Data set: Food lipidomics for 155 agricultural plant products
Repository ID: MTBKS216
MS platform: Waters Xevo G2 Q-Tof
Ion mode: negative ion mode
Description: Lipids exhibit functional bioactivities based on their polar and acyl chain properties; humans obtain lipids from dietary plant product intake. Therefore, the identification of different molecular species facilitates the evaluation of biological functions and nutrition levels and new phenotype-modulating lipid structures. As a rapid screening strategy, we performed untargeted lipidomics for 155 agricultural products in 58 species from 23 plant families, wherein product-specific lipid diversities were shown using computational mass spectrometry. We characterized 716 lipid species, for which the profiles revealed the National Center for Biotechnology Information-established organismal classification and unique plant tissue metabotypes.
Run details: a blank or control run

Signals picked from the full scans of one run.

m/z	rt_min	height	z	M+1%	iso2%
187.859	5.29	3.5e2	-	-	-
187.940	5.29	2.2e2	-	-	-
288.758	5.29	1.6e2	-	-	-
144.884	5.30	4.2e2	-	-	-
146.965	5.30	3.4e2	-	-	-
106.039	5.30	2.8e2	-	-	-
188.857	5.30	1.8e2	-	-	-
299.862	5.30	1.6e2	-	-	-
111.006	5.31	2.4e2	-	-	-
162.839	5.31	4.1e2	-	-	-
299.200	5.32	4.5e2	-	-	-
671.472	5.32	3.6e2	-	-	-
318.712	5.32	2.7e2	-	-	-
693.449	5.32	1.2e2	-	-	-
146.036	5.33	2.3e2	-	-	-
100.933	5.33	1.4e2	-	-	-
297.867	5.33	2.3e2	-	-	-
164.838	5.34	2.6e2	-	-	-
142.879	5.34	2.3e2	-	-	-
146.966	5.34	3.3e2	-	-	-
259.820	5.34	3.1e2	-	-	-
286.749	5.34	2.2e2	-	-	-
669.463	5.34	1.7e2	-	-	-
189.861	5.35	2.6e2	-	-	-
299.209	5.35	5.1e2	-	-	-
136.052	5.35	1.4e2	-	-	-
255.816	5.36	4.7e2	-	-	-
137.009	5.36	1.9e2	-	-	-
130.993	5.36	1.3e2	-	-	-
148.056	5.37	1.7e2	-	-	-
318.720	5.38	2.4e2	-	-	-
286.760	5.38	1.6e2	-	-	-
164.841	5.38	1.5e2	-	-	-
107.022	5.39	1.9e2	-	-	-
123.056	5.39	1.6e2	-	-	-
293.177	5.39	1.2e2	-	-	-
288.759	5.39	2.0e2	-	-	-
144.878	5.40	3.0e2	-	-	-
297.871	5.41	2.2e2	-	-	-
106.042	5.42	3.8e2	-	-	-
181.938	5.42	2.9e2	-	-	-
430.632	5.42	5.0e2	-	-	-
261.893	5.42	4.0e2	-	-	-
146.965	5.43	4.2e2	-	-	-
160.843	5.44	4.2e2	-	-	-
226.899	5.44	1.7e2	-	-	-
189.859	5.44	2.6e2	-	-	-
243.901	5.45	2.8e2	-	-	-
123.058	5.45	2.4e2	-	-	-
191.019	5.45	2.3e2	-	-	-
257.821	5.46	5.3e2	-	-	-
137.008	5.46	2.6e2	-	-	-
164.835	5.46	1.5e2	-	-	-
142.040	5.46	1.7e2	-	-	-
255.824	5.47	3.5e2	-	-	-
243.895	5.47	3.3e2	-	-	-
169.881	5.47	1.2e2	-	-	-
142.882	5.47	4.7e2	-	-	-
182.842	5.47	4.5e2	-	-	-
695.466	5.47	2.0e2	-	-	-
672.463	5.48	5.3e2	-	-	-
299.198	5.48	4.0e2	-	-	-
134.035	5.49	4.8e2	-	-	-
107.023	5.49	3.1e2	-	-	-
263.889	5.49	1.9e2	-	-	-
121.034	5.49	1.9e2	-	-	-
100.931	5.49	1.6e2	-	-	-
148.051	5.50	1.5e2	-	-	-
181.937	5.50	3.3e2	-	-	-
158.977	5.51	1.4e2	-	-	-
120.056	5.52	2.0e2	-	-	-
286.756	5.52	1.6e2	-	-	-
106.040	5.52	3.7e2	-	-	-
671.464	5.52	3.3e2	-	-	-
299.864	5.52	1.8e2	-	-	-
123.054	5.52	1.3e2	-	-	-
191.020	5.53	2.0e2	-	-	-
169.876	5.53	1.4e2	-	-	-
142.884	5.54	3.2e2	-	-	-
318.716	5.54	2.7e2	-	-	-
107.022	5.54	2.0e2	-	-	-
324.716	5.54	3.2e2	-	-	-
257.819	5.55	5.1e2	-	-	-
297.869	5.55	4.9e2	-	-	-
189.859	5.55	3.7e2	-	-	-
111.008	5.55	1.9e2	-	-	-
136.053	5.55	1.9e2	-	-	-
123.058	5.55	1.7e2	-	-	-
695.460	5.56	2.9e2	-	-	-
259.813	5.56	2.3e2	-	-	-
299.205	5.56	3.0e2	-	-	-
120.059	5.57	1.7e2	-	-	-
261.892	5.57	3.3e2	-	-	-
144.020	5.57	2.5e2	-	-	-
399.923	5.57	1.4e2	-	-	-
164.838	5.58	4.0e2	-	-	-
107.023	5.58	3.4e2	-	-	-
430.631	5.58	1.5e2	-	-	-
255.823	5.59	5.2e2	-	-	-
106.042	5.59	2.9e2	-	-	-
148.051	5.60	2.5e2	-	-	-
324.710	5.60	4.2e2	-	-	-
146.965	5.60	4.2e2	-	-	-
637.588	5.60	3.9e2	-	-	-
100.936	5.60	2.8e2	-	-	-
205.866	5.60	1.9e2	-	-	-
318.714	5.60	1.6e2	-	-	-
430.622	5.61	2.3e2	-	-	-
140.026	5.61	1.4e2	-	-	-
160.843	5.62	3.3e2	-	-	-
223.836	5.63	1.7e2	-	-	-
199.803	5.64	4.5e2	-	-	-
160.839	5.64	3.8e2	-	-	-
639.593	5.65	2.5e2	-	-	-
162.838	5.65	3.1e2	-	-	-
144.881	5.66	5.7e2	-	-	-
181.933	5.66	2.2e2	-	-	-
157.929	5.66	1.3e2	-	-	-
107.027	5.66	1.3e2	-	-	-
182.843	5.67	2.1e2	-	-	-
671.469	5.67	5.0e2	-	-	-
261.893	5.67	2.5e2	-	-	-
136.048	5.67	2.1e2	-	-	-
188.858	5.67	1.8e2	-	-	-
259.812	5.68	2.8e2	-	-	-
130.041	5.68	2.2e2	-	-	-
106.039	5.68	1.8e2	-	-	-
146.967	5.69	3.6e2	-	-	-
146.877	5.69	2.5e2	-	-	-
143.868	5.69	1.9e2	-	-	-
255.816	5.69	3.3e2	-	-	-
164.838	5.70	1.8e2	-	-	-
221.845	5.70	5.4e2	-	-	-
144.885	5.70	3.0e2	-	-	-
136.051	5.70	2.5e2	-	-	-
695.475	5.71	2.8e2	-	-	-
261.899	5.71	1.9e2	-	-	-
130.041	5.72	1.5e2	-	-	-
160.051	5.72	1.3e2	-	-	-
144.876	5.72	4.9e2	-	-	-
160.843	5.72	4.3e2	-	-	-
324.711	5.72	3.7e2	-	-	-
187.866	5.73	1.9e2	-	-	-
188.855	5.73	1.9e2	-	-	-
119.022	5.74	2.3e2	-	-	-
671.475	5.74	3.2e2	-	-	-
146.963	5.74	3.9e2	-	-	-
259.815	5.74	2.7e2	-	-	-
191.023	5.75	2.3e2	-	-	-
299.868	5.75	1.8e2	-	-	-
100.934	5.75	1.4e2	-	-	-
144.881	5.76	4.8e2	-	-	-
297.869	5.76	1.7e2	-	-	-
123.056	5.77	2.6e2	-	-	-
430.632	5.77	1.5e2	-	-	-
299.199	5.77	3.9e2	-	-	-
671.453	5.77	2.3e2	-	-	-
107.024	5.77	1.7e2	-	-	-
144.877	5.77	5.0e2	-	-	-
199.809	5.77	2.4e2	-	-	-
119.947	5.78	1.5e2	-	-	-
134.036	5.79	2.2e2	-	-	-
286.759	5.79	2.7e2	-	-	-
146.881	5.79	2.1e2	-	-	-
341.914	5.79	1.8e2	-	-	-
187.856	5.79	1.6e2	-	-	-
169.877	5.79	1.3e2	-	-	-
158.972	5.80	2.2e2	-	-	-
160.841	5.80	3.9e2	-	-	-
191.022	5.80	3.0e2	-	-	-
106.040	5.81	4.9e2	-	-	-
318.726	5.81	4.4e2	-	-	-
189.864	5.81	3.3e2	-	-	-
263.897	5.81	1.6e2	-	-	-
160.891	5.82	3.1e2	-	-	-
139.017	5.82	1.6e2	-	-	-
144.054	5.82	3.8e2	-	-	-
142.881	5.82	3.5e2	-	-	-
261.898	5.82	2.4e2	-	-	-
322.713	5.83	4.8e2	-	-	-
124.049	5.84	3.0e2	-	-	-
136.051	5.84	2.7e2	-	-	-
257.819	5.85	4.3e2	-	-	-
190.855	5.85	1.6e2	-	-	-
100.930	5.85	4.4e2	-	-	-
158.973	5.86	2.5e2	-	-	-
135.044	5.86	1.2e2	-	-	-
243.898	5.86	4.2e2	-	-	-
181.931	5.86	3.0e2	-	-	-
299.199	5.87	3.3e2	-	-	-
189.857	5.88	2.1e2	-	-	-
146.882	5.88	2.0e2	-	-	-
322.720	5.88	4.9e2	-	-	-
174.957	5.88	2.7e2	-	-	-
430.628	5.88	1.4e2	-	-	-
162.838	5.88	4.9e2	-	-	-
144.882	5.89	5.1e2	-	-	-
320.719	5.90	5.4e2	-	-	-
130.039	5.90	4.2e2	-	-	-
187.939	5.90	1.6e2	-	-	-
318.716	5.90	2.0e2	-	-	-
432.630	5.90	1.7e2	-	-	-
137.005	5.90	1.6e2	-	-	-
134.032	5.90	3.6e2	-	-	-
696.467	5.91	1.6e2	-	-	-
142.882	5.91	4.6e2	-	-	-
107.025	5.91	3.8e2	-	-	-
286.761	5.91	1.4e2	-	-	-
106.040	5.92	2.4e2	-	-	-
100.935	5.92	1.6e2	-	-	-
123.058	5.93	2.0e2	-	-	-
191.857	5.93	1.4e2	-	-	-
162.838	5.94	5.0e2	-	-	-
124.049	5.94	1.8e2	-	-	-
695.473	5.94	1.6e2	-	-	-
136.053	5.94	1.5e2	-	-	-
199.806	5.95	4.0e2	-	-	-
671.459	5.95	2.6e2	-	-	-
243.900	5.96	3.2e2	-	-	-
182.835	5.96	4.6e2	-	-	-
261.894	5.96	1.5e2	-	-	-
160.843	5.97	4.6e2	-	-	-
146.879	5.97	1.6e2	-	-	-
320.714	5.98	5.1e2	-	-	-
107.024	5.98	4.9e2	-	-	-
299.199	5.98	3.2e2	-	-	-
146.964	5.98	3.1e2	-	-	-
136.050	5.99	3.9e2	-	-	-
139.003	6.00	1.7e2	-	-	-
148.053	6.00	3.2e2	-	-	-
181.939	6.00	1.7e2	-	-	-
261.891	6.01	3.0e2	-	-	-
201.798	6.01	2.0e2	-	-	-
146.961	6.01	5.2e2	-	-	-
160.841	6.03	2.6e2	-	-	-
430.625	6.03	1.4e2	-	-	-
134.036	6.04	1.5e2	-	-	-
199.803	6.04	4.2e2	-	-	-
216.907	6.04	2.8e2	-	-	-
671.467	6.05	5.2e2	-	-	-
162.838	6.05	3.8e2	-	-	-
157.930	6.05	2.0e2	-	-	-
127.052	6.06	2.4e2	-	-	-
138.023	6.06	1.6e2	-	-	-
164.839	6.06	1.6e2	-	-	-
162.895	6.06	1.3e2	-	-	-
123.056	6.07	2.4e2	-	-	-
199.808	6.07	5.3e2	-	-	-
299.202	6.07	4.7e2	-	-	-
189.861	6.07	2.2e2	-	-	-
146.965	6.08	4.5e2	-	-	-
216.879	6.08	3.1e2	-	-	-
318.716	6.08	3.1e2	-	-	-
146.878	6.08	2.9e2	-	-	-
669.448	6.08	2.0e2	-	-	-
136.048	6.08	1.8e2	-	-	-
160.840	6.09	2.6e2	-	-	-
223.842	6.09	2.3e2	-	-	-
187.861	6.09	1.7e2	-	-	-
286.755	6.10	2.6e2	-	-	-
121.041	6.10	2.9e2	-	-	-
133.041	6.10	2.5e2	-	-	-
288.762	6.10	1.9e2	-	-	-
672.467	6.10	1.4e2	-	-	-
255.820	6.10	4.2e2	-	-	-
124.050	6.10	2.4e2	-	-	-
673.478	6.10	1.6e2	-	-	-
120.058	6.11	2.7e2	-	-	-
146.961	6.11	2.7e2	-	-	-
324.714	6.11	2.3e2	-	-	-
134.032	6.11	1.3e2	-	-	-
671.472	6.12	3.8e2	-	-	-
100.930	6.12	1.5e2	-	-	-
671.454	6.12	4.1e2	-	-	-
263.889	6.12	2.2e2	-	-	-
322.712	6.12	4.7e2	-	-	-
150.066	6.12	1.8e2	-	-	-
324.710	6.13	2.8e2	-	-	-
221.839	6.13	4.3e2	-	-	-
146.968	6.13	3.1e2	-	-	-
136.050	6.14	1.9e2	-	-	-
160.050	6.15	1.7e2	-	-	-
121.039	6.15	2.3e2	-	-	-
135.021	6.15	1.2e2	-	-	-
286.751	6.16	1.7e2	-	-	-
139.006	6.16	1.3e2	-	-	-
109.034	6.16	3.8e2	-	-	-
100.935	6.16	2.3e2	-	-	-
669.451	6.17	1.9e2	-	-	-
121.042	6.17	2.8e2	-	-	-
146.965	6.18	4.8e2	-	-	-
160.844	6.18	2.7e2	-	-	-
130.040	6.18	1.3e2	-	-	-
136.051	6.18	2.0e2	-	-	-
182.839	6.18	1.7e2	-	-	-
123.056	6.19	2.5e2	-	-	-
671.467	6.19	2.2e2	-	-	-
299.862	6.19	1.3e2	-	-	-
124.052	6.19	2.5e2	-	-	-
288.752	6.19	1.7e2	-	-	-
695.458	6.19	1.6e2	-	-	-
255.825	6.20	5.0e2	-	-	-
318.720	6.20	2.8e2	-	-	-
243.899	6.20	2.5e2	-	-	-
120.058	6.20	1.5e2	-	-	-
191.857	6.20	1.5e2	-	-	-
158.970	6.20	1.3e2	-	-	-
130.042	6.21	4.1e2	-	-	-
106.040	6.21	2.4e2	-	-	-
191.020	6.22	1.8e2	-	-	-
320.717	6.22	5.1e2	-	-	-
162.837	6.22	4.5e2	-	-	-
261.893	6.22	3.0e2	-	-	-
100.930	6.22	2.2e2	-	-	-
697.486	6.23	2.0e2	-	-	-
144.881	6.23	5.0e2	-	-	-
123.054	6.23	1.5e2	-	-	-
324.715	6.23	3.6e2	-	-	-
106.043	6.23	2.2e2	-	-	-
160.845	6.23	2.1e2	-	-	-
257.823	6.24	5.3e2	-	-	-
299.863	6.24	2.9e2	-	-	-
288.749	6.24	1.5e2	-	-	-
169.874	6.25	2.4e2	-	-	-
124.054	6.25	2.8e2	-	-	-
671.467	6.26	4.8e2	-	-	-
181.942	6.26	1.7e2	-	-	-
216.883	6.26	1.5e2	-	-	-
133.042	6.26	2.1e2	-	-	-
164.890	6.26	1.3e2	-	-	-
182.836	6.27	2.3e2	-	-	-
669.441	6.27	2.1e2	-	-	-
144.060	6.27	1.2e2	-	-	-
243.897	6.27	2.5e2	-	-	-
255.820	6.28	5.6e2	-	-	-
189.860	6.28	3.9e2	-	-	-
136.045	6.28	1.5e2	-	-	-
324.711	6.28	3.9e2	-	-	-
297.873	6.28	2.9e2	-	-	-
261.886	6.28	2.7e2	-	-	-
124.047	6.29	2.7e2	-	-	-
160.841	6.29	1.7e2	-	-	-
320.720	6.29	4.6e2	-	-	-
123.054	6.29	2.0e2	-	-	-
191.016	6.29	1.8e2	-	-	-
156.058	6.29	1.4e2	-	-	-
163.027	6.29	1.2e2	-	-	-
255.824	6.30	5.2e2	-	-	-
121.042	6.30	3.2e2	-	-	-
106.044	6.30	2.1e2	-	-	-
119.949	6.30	1.8e2	-	-	-
318.717	6.31	4.4e2	-	-	-
243.899	6.31	2.6e2	-	-	-
164.835	6.31	1.9e2	-	-	-
257.825	6.31	3.1e2	-	-	-
158.975	6.32	5.4e2	-	-	-
100.934	6.32	2.6e2	-	-	-
148.050	6.32	1.8e2	-	-	-
146.879	6.32	3.2e2	-	-	-
320.718	6.33	3.3e2	-	-	-
299.203	6.33	2.9e2	-	-	-
134.867	6.33	1.7e2	-	-	-
123.058	6.34	4.6e2	-	-	-
106.042	6.34	1.9e2	-	-	-
121.039	6.34	2.8e2	-	-	-
182.836	6.34	2.5e2	-	-	-
160.841	6.35	3.8e2	-	-	-
148.052	6.36	2.8e2	-	-	-
430.632	6.36	1.7e2	-	-	-
324.715	6.36	3.1e2	-	-	-
695.485	6.36	1.5e2	-	-	-
181.941	6.37	2.2e2	-	-	-
169.873	6.37	1.3e2	-	-	-
288.752	6.37	4.2e2	-	-	-
124.051	6.37	1.4e2	-	-	-
261.895	6.38	3.4e2	-	-	-
160.888	6.40	2.3e2	-	-	-
201.801	6.40	1.6e2	-	-	-
110.040	6.40	2.2e2	-	-	-
122.031	6.40	1.8e2	-	-	-
221.844	6.40	5.1e2	-	-	-
134.034	6.40	2.9e2	-	-	-
255.826	6.41	5.4e2	-	-	-
142.879	6.41	3.0e2	-	-	-
123.056	6.41	2.5e2	-	-	-
160.843	6.41	4.2e2	-	-	-
119.025	6.42	1.4e2	-	-	-
299.198	6.42	3.7e2	-	-	-
137.010	6.42	1.8e2	-	-	-
136.055	6.43	2.6e2	-	-	-
158.977	6.43	1.7e2	-	-	-
257.821	6.45	3.9e2	-	-	-
243.896	6.45	2.1e2	-	-	-
142.883	6.46	3.8e2	-	-	-
324.709	6.46	2.7e2	-	-	-
174.956	6.46	2.6e2	-	-	-
106.043	6.46	2.1e2	-	-	-
137.013	6.46	1.8e2	-	-	-
133.042	6.47	2.1e2	-	-	-
189.863	6.47	2.8e2	-	-	-
